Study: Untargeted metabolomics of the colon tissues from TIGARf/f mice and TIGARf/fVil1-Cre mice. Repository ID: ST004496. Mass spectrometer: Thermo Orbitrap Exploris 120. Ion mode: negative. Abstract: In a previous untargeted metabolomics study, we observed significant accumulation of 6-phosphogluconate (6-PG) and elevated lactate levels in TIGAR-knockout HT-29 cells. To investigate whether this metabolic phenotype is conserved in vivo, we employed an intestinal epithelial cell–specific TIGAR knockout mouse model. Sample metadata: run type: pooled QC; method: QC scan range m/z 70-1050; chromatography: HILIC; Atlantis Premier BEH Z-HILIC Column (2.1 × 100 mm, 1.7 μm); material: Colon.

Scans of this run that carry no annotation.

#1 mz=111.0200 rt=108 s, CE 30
strong (>30%): 111.020
medium (5-30%): 83.014

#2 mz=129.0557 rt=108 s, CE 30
strong (>30%): 59.142 61.989 98.756 129.056

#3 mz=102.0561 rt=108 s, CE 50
strong (>30%): 53.889 57.370 61.989 71.237 71.299 78.548

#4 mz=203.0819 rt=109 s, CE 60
strong (>30%): 59.014
medium (5-30%): 201.072
weak (<5%): 60.018

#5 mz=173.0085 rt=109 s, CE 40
strong (>30%): 154.948
medium (5-30%): 52.248 126.709

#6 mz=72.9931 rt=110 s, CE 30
strong (>30%): 72.993
medium (5-30%): 55.106 56.486 62.578

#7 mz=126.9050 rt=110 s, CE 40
strong (>30%): 126.905
weak (<5%): 55.516 59.014 84.454 106.314

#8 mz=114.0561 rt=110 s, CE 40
strong (>30%): 114.056
medium (5-30%): 62.269 72.752 99.927

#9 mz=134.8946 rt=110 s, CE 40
strong (>30%): 66.010 134.895
medium (5-30%): 92.026 93.021 108.032

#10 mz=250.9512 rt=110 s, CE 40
strong (>30%): 84.991 201.071 202.079 203.087
medium (5-30%): 109.934 150.019 182.122 250.951
weak (<5%): 232.942

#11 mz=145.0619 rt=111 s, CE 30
strong (>30%): 66.010 71.050 145.062

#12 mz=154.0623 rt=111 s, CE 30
strong (>30%): 59.870 95.384 135.146 154.063

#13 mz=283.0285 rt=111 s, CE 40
strong (>30%): 201.071 202.079 203.087
medium (5-30%): 59.014 201.026 202.056
weak (<5%): 91.077

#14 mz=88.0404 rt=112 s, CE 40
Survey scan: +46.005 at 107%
strong (>30%): 88.040

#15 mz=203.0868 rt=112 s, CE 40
strong (>30%): 59.014 201.072 203.087
weak (<5%): 60.017 112.067 159.032 161.013

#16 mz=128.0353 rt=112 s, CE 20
strong (>30%): 128.035
weak (<5%): 55.608 67.580 72.284 100.381 108.509

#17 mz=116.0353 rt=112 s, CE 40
strong (>30%): 61.988 96.972 99.926 99.962 108.855

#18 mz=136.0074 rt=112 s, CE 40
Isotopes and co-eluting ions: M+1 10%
strong (>30%): 79.957 80.965 93.021 136.007
medium (5-30%): 66.010 80.107 105.889 109.016

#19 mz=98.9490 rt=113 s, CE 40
strong (>30%): 98.949
medium (5-30%): 59.014
weak (<5%): 52.637 87.209

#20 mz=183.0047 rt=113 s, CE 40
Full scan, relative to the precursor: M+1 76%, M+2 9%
strong (>30%): 61.988 183.005
medium (5-30%): 79.942 106.918 123.009 172.140

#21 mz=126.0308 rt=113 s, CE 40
strong (>30%): 126.031
medium (5-30%): 55.622 100.253

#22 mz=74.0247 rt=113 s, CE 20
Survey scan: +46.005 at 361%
strong (>30%): 74.025
weak (<5%): 50.126 58.552 62.953

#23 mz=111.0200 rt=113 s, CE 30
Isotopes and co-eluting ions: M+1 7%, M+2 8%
strong (>30%): 111.020
medium (5-30%): 53.327 56.470 59.552 68.026

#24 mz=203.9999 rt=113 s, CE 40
strong (>30%): 61.988 201.071 202.079
medium (5-30%): 59.014

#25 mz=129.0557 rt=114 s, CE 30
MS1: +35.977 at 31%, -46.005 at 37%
strong (>30%): 56.910 75.567 100.205 129.056

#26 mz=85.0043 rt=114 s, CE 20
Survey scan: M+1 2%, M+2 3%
strong (>30%): 51.919 58.721 83.201

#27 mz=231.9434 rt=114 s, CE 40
strong (>30%): 201.072 202.079 203.087
medium (5-30%): 61.988 146.966
weak (<5%): 62.018 86.951 138.044

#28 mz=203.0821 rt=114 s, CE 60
strong (>30%): 59.014 201.072
weak (<5%): 62.991 135.133 195.886

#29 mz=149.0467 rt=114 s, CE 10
strong (>30%): 61.989 63.993 149.047
medium (5-30%): 58.017

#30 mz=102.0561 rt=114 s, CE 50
strong (>30%): 61.988 98.093 102.057
